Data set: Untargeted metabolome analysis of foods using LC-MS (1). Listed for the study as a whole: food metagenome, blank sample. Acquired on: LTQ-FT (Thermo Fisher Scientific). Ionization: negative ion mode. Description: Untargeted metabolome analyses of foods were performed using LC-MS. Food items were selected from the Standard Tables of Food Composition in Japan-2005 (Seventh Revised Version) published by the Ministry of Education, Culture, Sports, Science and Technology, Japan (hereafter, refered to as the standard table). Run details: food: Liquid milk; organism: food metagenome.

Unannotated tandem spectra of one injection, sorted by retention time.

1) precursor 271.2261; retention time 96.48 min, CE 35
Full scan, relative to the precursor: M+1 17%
Low [below 4%]: m/z 125.017, 240.823, 139.096, 191.061, 157.195, 211.991
Mid [4-15%]: m/z 209.151, 235.272, 227.988, 223.256, 193.191
High [15-50%]: m/z 227.153, 255.249
Top [above 50% of base peak]: m/z 253.248

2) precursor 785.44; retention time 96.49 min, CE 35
Low [below 4%]: m/z 711.166, 741.714, 283.310
Mid [4-15%]: m/z 439.137, 748.434, 440.238
High [15-50%]: m/z 749.645
Top [above 50% of base peak]: m/z 454.174, 455.334

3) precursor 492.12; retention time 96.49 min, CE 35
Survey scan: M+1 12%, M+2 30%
Low [below 4%]: m/z 432.165, 478.403, 475.351, 420.398
Mid [4-15%]: m/z 473.852, 474.564
High [15-50%]: m/z 455.507
Top [above 50% of base peak]: m/z 456.267, 454.257

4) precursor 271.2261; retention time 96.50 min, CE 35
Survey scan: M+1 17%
Mid [4-15%]: m/z 230.915, 242.226, 255.077, 235.891, 96.975, 229.070, 202.881, 257.110
High [15-50%]: m/z 240.951, 215.976, 170.042, 193.767
Top [above 50% of base peak]: m/z 228.245, 254.130, 226.216

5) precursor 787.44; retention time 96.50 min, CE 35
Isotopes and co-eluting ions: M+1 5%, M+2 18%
Low [below 4%]: m/z 627.815, 752.305, 740.933, 750.052, 770.296, 657.199
Mid [4-15%]: m/z 455.178, 749.303, 769.317, 441.330, 743.842, 503.341, 442.524
High [15-50%]: m/z 751.589
Top [above 50% of base peak]: m/z 457.371, 456.242

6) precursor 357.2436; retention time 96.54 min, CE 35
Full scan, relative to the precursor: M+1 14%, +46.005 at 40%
Low [below 4%]: m/z 257.156, 297.348, 301.352, 285.208, 171.127, 321.786, 245.294
Mid [4-15%]: m/z 271.206, 313.236, 229.130, 315.201, 323.355, 243.063
High [15-50%]: m/z 341.415
Top [above 50% of base peak]: m/z 339.273

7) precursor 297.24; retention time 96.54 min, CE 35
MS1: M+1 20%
Low [below 4%]: m/z 153.131, 92.895, 251.310, 185.147, 233.274, 226.172, 234.240, 241.276
Mid [4-15%]: m/z 198.119, 197.097, 280.010, 281.277
High [15-50%]: m/z 261.946, 184.045
Top [above 50% of base peak]: m/z 182.970, 279.230

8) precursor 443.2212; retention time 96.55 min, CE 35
Mid [4-15%]: m/z 372.274, 169.072, 219.213, 228.806, 158.953, 149.154, 347.210, 396.931, 259.276, 427.147, 384.664, 159.854, 274.969, 173.968, 378.966
High [15-50%]: m/z 398.861, 407.468, 388.660, 337.333, 335.315, 363.436, 358.754, 403.294, 390.819, 348.338
Top [above 50% of base peak]: m/z 353.317, 389.365, 425.167

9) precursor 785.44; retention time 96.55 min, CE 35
High [15-50%]: m/z 749.412, 767.476, 457.300, 355.197, 718.738, 433.516
Top [above 50% of base peak]: m/z 454.283, 455.381

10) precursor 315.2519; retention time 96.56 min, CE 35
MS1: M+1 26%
Low [below 4%]: m/z 299.224, 274.234, 272.218, 270.184, 201.205
Mid [4-15%]: m/z 225.159
Top [above 50% of base peak]: m/z 297.211

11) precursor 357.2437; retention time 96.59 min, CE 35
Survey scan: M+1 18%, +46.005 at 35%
Low [below 4%]: m/z 323.294, 297.241, 215.109, 263.282, 213.255, 201.163, 217.147, 184.858, 172.987
Mid [4-15%]: m/z 229.128, 271.271, 243.285, 285.314, 257.134, 315.282
High [15-50%]: m/z 341.342
Top [above 50% of base peak]: m/z 339.268

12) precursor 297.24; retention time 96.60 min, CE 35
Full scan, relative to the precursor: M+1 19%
Mid [4-15%]: m/z 261.772, 183.964, 198.082, 196.994
High [15-50%]: m/z 182.994
Top [above 50% of base peak]: m/z 253.244

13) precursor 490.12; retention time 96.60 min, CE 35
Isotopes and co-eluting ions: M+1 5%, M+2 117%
Low [below 4%]: m/z 443.501, 472.188, 452.407, 446.425
Mid [4-15%]: m/z 471.268, 445.489
Top [above 50% of base peak]: m/z 454.202

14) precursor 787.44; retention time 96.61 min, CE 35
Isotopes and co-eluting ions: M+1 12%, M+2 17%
Low [below 4%]: m/z 751.785, 573.450, 726.469, 441.444, 533.283
Mid [4-15%]: m/z 768.954, 454.923, 749.713, 549.750, 733.237, 750.435, 597.527
Top [above 50% of base peak]: m/z 456.251, 457.296

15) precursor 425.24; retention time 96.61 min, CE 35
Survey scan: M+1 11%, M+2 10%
Low [below 4%]: m/z 329.930, 383.313, 340.875, 380.720, 300.086, 295.344
Mid [4-15%]: m/z 379.452, 389.397, 333.203, 395.354, 368.258, 268.254, 323.247, 367.260, 406.087, 381.331, 345.342, 335.134, 155.097, 366.376, 245.003, 409.338, 263.100
High [15-50%]: m/z 408.383, 363.377
Top [above 50% of base peak]: m/z 407.255

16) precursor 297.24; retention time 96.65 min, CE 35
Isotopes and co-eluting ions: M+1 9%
Low [below 4%]: m/z 197.009
Mid [4-15%]: m/z 184.114, 261.973, 225.241, 197.980
Top [above 50% of base peak]: m/z 253.301, 279.209, 183.058

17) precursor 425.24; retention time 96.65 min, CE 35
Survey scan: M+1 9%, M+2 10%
Low [below 4%]: m/z 313.057, 327.348, 357.376, 371.385, 397.705, 311.080, 299.149, 359.213
Mid [4-15%]: m/z 408.914, 323.389, 331.330, 381.834, 381.224, 197.102, 251.142, 283.310, 388.936, 291.300, 229.017, 201.217, 361.435, 179.119, 232.938
High [15-50%]: m/z 408.228, 353.298, 404.954, 379.303
Top [above 50% of base peak]: m/z 407.089

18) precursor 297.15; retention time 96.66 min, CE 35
Low [below 4%]: m/z 170.018, 229.092, 279.888, 240.051, 237.079, 226.143, 222.974, 269.090, 268.195
Mid [4-15%]: m/z 198.073, 225.257, 197.073, 184.072, 281.102, 213.156, 96.913, 199.067, 251.218
High [15-50%]: m/z 261.835
Top [above 50% of base peak]: m/z 279.279, 183.005

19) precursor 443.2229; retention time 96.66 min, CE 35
Low [below 4%]: m/z 150.977, 390.698, 176.958, 365.110, 293.018
Mid [4-15%]: m/z 399.267, 381.235, 427.039, 324.938, 400.197, 375.201, 383.341, 355.358, 330.300, 312.149, 179.183, 237.079, 249.077, 255.072, 126.884, 142.941
High [15-50%]: m/z 407.400, 389.365, 425.262, 335.408, 363.403, 388.411
Top [above 50% of base peak]: m/z 387.453

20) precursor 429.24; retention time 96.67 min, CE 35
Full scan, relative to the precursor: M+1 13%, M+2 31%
Low [below 4%]: m/z 287.172, 245.065, 355.712, 255.812, 373.727
Mid [4-15%]: m/z 257.075, 219.030, 325.176, 317.306, 277.255, 409.887, 369.225, 387.186, 124.925, 413.830, 297.174, 284.255, 401.857
High [15-50%]: m/z 393.063, 385.243, 383.132, 400.706, 394.810, 357.316
Top [above 50% of base peak]: m/z 341.325, 339.298, 410.905

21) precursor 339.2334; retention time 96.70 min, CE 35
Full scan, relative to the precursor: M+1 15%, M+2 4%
Low [below 4%]: m/z 239.126, 275.322, 225.096, 279.247, 297.732, 311.130, 322.209
Mid [4-15%]: m/z 323.283, 184.055, 295.198, 197.086, 170.008
High [15-50%]: m/z 271.296
Top [above 50% of base peak]: m/z 321.355, 183.064

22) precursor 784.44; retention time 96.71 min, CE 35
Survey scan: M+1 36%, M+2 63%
Low [below 4%]: m/z 766.679
Mid [4-15%]: m/z 439.146, 710.611
High [15-50%]: m/z 748.573
Top [above 50% of base peak]: m/z 454.297

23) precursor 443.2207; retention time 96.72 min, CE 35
Mid [4-15%]: m/z 399.078, 175.903, 355.151, 399.694, 178.990, 259.214, 415.239, 406.230, 203.196, 368.990, 424.093, 391.419, 288.907, 283.236, 247.066, 335.260, 375.145, 383.278, 408.141
High [15-50%]: m/z 363.342, 405.293, 353.362, 390.466, 337.288, 397.718, 389.358, 425.288
Top [above 50% of base peak]: m/z 387.458

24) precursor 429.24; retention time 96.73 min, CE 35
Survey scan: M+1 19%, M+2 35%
Mid [4-15%]: m/z 333.314, 395.400, 313.224, 355.077, 397.920, 357.366, 409.838, 280.824, 345.059, 325.395, 337.344, 396.240, 261.312, 293.024, 394.066, 247.009, 343.081
High [15-50%]: m/z 263.261, 339.201, 413.217, 412.051, 393.345, 200.975, 391.324, 246.166, 385.301
Top [above 50% of base peak]: m/z 341.253, 411.108

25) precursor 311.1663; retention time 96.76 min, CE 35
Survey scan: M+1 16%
Low [below 4%]: m/z 239.051, 225.068, 212.130, 170.043, 275.244, 283.124, 240.094
Mid [4-15%]: m/z 293.238, 247.238, 267.102, 198.073
High [15-50%]: m/z 184.001, 197.088
Top [above 50% of base peak]: m/z 183.075

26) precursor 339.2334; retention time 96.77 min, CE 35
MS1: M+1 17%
Low [below 4%]: m/z 297.371, 322.311, 238.937, 284.962, 198.029, 155.036, 226.102, 245.252, 96.999
Mid [4-15%]: m/z 323.301, 184.084, 196.951, 295.245, 311.364, 169.870, 240.065
High [15-50%]: m/z 271.334
Top [above 50% of base peak]: m/z 321.239, 183.045

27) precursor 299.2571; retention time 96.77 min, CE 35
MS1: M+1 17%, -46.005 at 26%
Low [below 4%]: m/z 237.213, 211.173, 218.964, 221.259, 185.112, 281.917, 184.017, 198.227
Mid [4-15%]: m/z 199.227, 283.244, 279.332, 171.202, 263.991, 239.217, 280.302, 227.257, 241.053, 267.264
High [15-50%]: m/z 253.258, 255.205, 263.252
Top [above 50% of base peak]: m/z 281.271

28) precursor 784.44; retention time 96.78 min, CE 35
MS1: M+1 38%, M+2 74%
Low [below 4%]: m/z 738.526
Mid [4-15%]: m/z 748.410, 439.454
Top [above 50% of base peak]: m/z 454.224

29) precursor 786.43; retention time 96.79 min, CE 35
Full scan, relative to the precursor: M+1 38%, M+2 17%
Low [below 4%]: m/z 473.184, 742.340, 441.515
Mid [4-15%]: m/z 748.582
High [15-50%]: m/z 455.345, 750.419, 454.341
Top [above 50% of base peak]: m/z 456.265

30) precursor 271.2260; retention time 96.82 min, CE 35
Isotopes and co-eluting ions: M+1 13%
Low [below 4%]: m/z 251.309, 229.037, 256.263, 257.025, 169.156, 203.118
Mid [4-15%]: m/z 209.126, 180.844, 241.304, 205.114, 242.784
High [15-50%]: m/z 227.200, 211.241, 255.209
Top [above 50% of base peak]: m/z 253.130, 225.221

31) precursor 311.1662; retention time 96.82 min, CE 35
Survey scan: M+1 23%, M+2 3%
Low [below 4%]: m/z 211.000, 268.183, 212.092, 224.995
Mid [4-15%]: m/z 196.989, 169.944, 267.181, 247.248, 239.192, 198.073
High [15-50%]: m/z 293.236, 184.041
Top [above 50% of base peak]: m/z 182.956

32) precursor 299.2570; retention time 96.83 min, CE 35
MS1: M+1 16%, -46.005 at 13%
Low [below 4%]: m/z 271.741, 255.991, 284.133, 158.958, 186.067, 199.896, 238.981, 183.167, 150.811
Mid [4-15%]: m/z 263.952, 199.145, 263.160, 283.194
High [15-50%]: m/z 255.258
Top [above 50% of base peak]: m/z 281.300, 253.257

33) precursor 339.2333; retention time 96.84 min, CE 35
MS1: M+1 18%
Low [below 4%]: m/z 239.142, 303.135, 295.323, 143.101, 169.988, 240.124
Mid [4-15%]: m/z 323.266, 184.078, 225.000, 197.142, 322.300, 311.278
High [15-50%]: m/z 271.329
Top [above 50% of base peak]: m/z 321.248, 182.931

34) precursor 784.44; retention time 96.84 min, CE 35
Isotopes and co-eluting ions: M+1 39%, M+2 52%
Low [below 4%]: m/z 439.294
High [15-50%]: m/z 748.477
Top [above 50% of base peak]: m/z 454.278

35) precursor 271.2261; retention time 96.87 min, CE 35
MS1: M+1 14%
Low [below 4%]: m/z 166.946, 229.048, 236.078
Mid [4-15%]: m/z 255.176, 251.128, 212.883, 209.026, 128.977, 240.187
High [15-50%]: m/z 235.168, 227.212
Top [above 50% of base peak]: m/z 253.272, 225.243

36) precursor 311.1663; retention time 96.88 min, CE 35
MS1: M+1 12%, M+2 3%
Low [below 4%]: m/z 212.037, 211.131, 240.092, 225.960
Mid [4-15%]: m/z 197.092, 249.308, 267.225, 198.031, 169.993, 239.166
High [15-50%]: m/z 293.107, 184.005
Top [above 50% of base peak]: m/z 182.956

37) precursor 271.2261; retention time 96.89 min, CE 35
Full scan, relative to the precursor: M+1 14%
Mid [4-15%]: m/z 238.020, 196.040, 132.830, 193.790, 180.160, 220.857
High [15-50%]: m/z 229.156, 252.247, 153.929, 236.264, 139.137, 227.160, 160.102, 192.012, 215.059
Top [above 50% of base peak]: m/z 254.010, 228.172, 210.015, 256.028, 257.922

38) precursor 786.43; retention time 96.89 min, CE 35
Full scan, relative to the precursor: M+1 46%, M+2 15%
Low [below 4%]: m/z 749.741, 441.395
Mid [4-15%]: m/z 750.705, 748.571
High [15-50%]: m/z 455.244, 454.285
Top [above 50% of base peak]: m/z 456.277

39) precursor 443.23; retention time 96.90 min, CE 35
Low [below 4%]: m/z 313.370, 398.793, 173.112, 391.346, 416.453, 235.115, 371.389, 271.248, 299.362, 185.998
Mid [4-15%]: m/z 337.243, 424.521, 388.357, 295.188, 363.839, 407.259, 397.411, 243.190, 363.043, 415.457, 229.124, 277.182, 206.881, 342.943, 355.130
High [15-50%]: m/z 425.435, 399.449
Top [above 50% of base peak]: m/z 387.412

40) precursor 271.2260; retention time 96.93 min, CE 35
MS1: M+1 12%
Low [below 4%]: m/z 231.033, 236.009, 155.094, 178.819, 170.992, 164.983, 201.148, 205.255
Mid [4-15%]: m/z 251.204, 196.983, 253.907, 228.068, 180.884, 235.150, 255.267, 137.177, 213.156
High [15-50%]: m/z 209.218, 210.918
Top [above 50% of base peak]: m/z 225.244, 253.216, 227.127

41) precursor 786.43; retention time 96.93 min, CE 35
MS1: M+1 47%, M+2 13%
Mid [4-15%]: m/z 743.050, 768.494, 749.506
High [15-50%]: m/z 455.503, 454.384, 750.560, 748.463
Top [above 50% of base peak]: m/z 456.299

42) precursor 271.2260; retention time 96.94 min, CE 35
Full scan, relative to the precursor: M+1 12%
Mid [4-15%]: m/z 131.879, 232.050, 167.024, 187.038, 177.173, 236.862, 244.799
High [15-50%]: m/z 228.137, 255.037, 242.292, 209.792, 215.033, 212.235
Top [above 50% of base peak]: m/z 254.262, 226.186

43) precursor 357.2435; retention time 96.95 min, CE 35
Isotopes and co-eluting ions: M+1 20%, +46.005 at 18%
Low [below 4%]: m/z 340.323, 325.261, 211.053, 255.248, 201.053, 187.163, 315.313, 213.135
Mid [4-15%]: m/z 271.234, 257.198, 297.312, 323.329, 215.173, 273.201, 285.290, 243.208, 229.224
High [15-50%]: m/z 341.354
Top [above 50% of base peak]: m/z 339.304

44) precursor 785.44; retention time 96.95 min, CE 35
Low [below 4%]: m/z 755.293, 392.857, 727.500
Mid [4-15%]: m/z 749.638, 697.405, 766.953
High [15-50%]: m/z 748.707
Top [above 50% of base peak]: m/z 454.190, 455.271

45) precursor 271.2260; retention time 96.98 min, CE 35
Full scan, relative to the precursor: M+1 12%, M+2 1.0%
Mid [4-15%]: m/z 199.765, 211.904, 165.865
High [15-50%]: m/z 257.217, 187.152, 177.786, 201.995, 256.036, 94.014, 235.108, 234.125, 145.872, 144.828, 181.084, 157.983, 152.120
Top [above 50% of base peak]: m/z 254.024, 227.963, 203.004, 244.259

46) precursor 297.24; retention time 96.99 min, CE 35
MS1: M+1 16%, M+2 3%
Low [below 4%]: m/z 211.854, 261.849
Mid [4-15%]: m/z 183.990, 225.282, 196.948, 198.089
High [15-50%]: m/z 279.214, 182.981
Top [above 50% of base peak]: m/z 253.253

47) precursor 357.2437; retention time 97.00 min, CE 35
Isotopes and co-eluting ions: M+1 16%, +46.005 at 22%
Low [below 4%]: m/z 297.351, 187.068, 215.254, 313.165, 282.942, 185.166, 325.170, 201.054, 245.192, 173.054, 315.208
Mid [4-15%]: m/z 271.243, 257.106, 299.251, 229.175, 285.251
High [15-50%]: m/z 341.315
Top [above 50% of base peak]: m/z 339.231

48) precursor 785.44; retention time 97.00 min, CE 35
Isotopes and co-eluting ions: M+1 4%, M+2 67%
Low [below 4%]: m/z 439.286, 437.396, 767.358, 623.052, 685.006
Mid [4-15%]: m/z 748.584
High [15-50%]: m/z 455.247, 749.531
Top [above 50% of base peak]: m/z 454.169

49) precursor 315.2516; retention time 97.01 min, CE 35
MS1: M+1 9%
Low [below 4%]: m/z 298.109, 235.268, 243.243, 294.802, 288.060, 281.094, 268.921
Mid [4-15%]: m/z 271.096, 287.208
Top [above 50% of base peak]: m/z 297.252, 253.293

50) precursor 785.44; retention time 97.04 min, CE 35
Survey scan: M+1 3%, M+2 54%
Low [below 4%]: m/z 440.345
Mid [4-15%]: m/z 748.508, 439.347, 767.629
High [15-50%]: m/z 455.202, 749.494
Top [above 50% of base peak]: m/z 454.221

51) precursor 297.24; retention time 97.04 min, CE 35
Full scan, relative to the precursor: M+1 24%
Low [below 4%]: m/z 97.034, 254.291, 251.293
Mid [4-15%]: m/z 261.882, 183.997, 197.035, 198.115, 239.199, 233.140
High [15-50%]: m/z 183.112
Top [above 50% of base peak]: m/z 253.252, 279.339
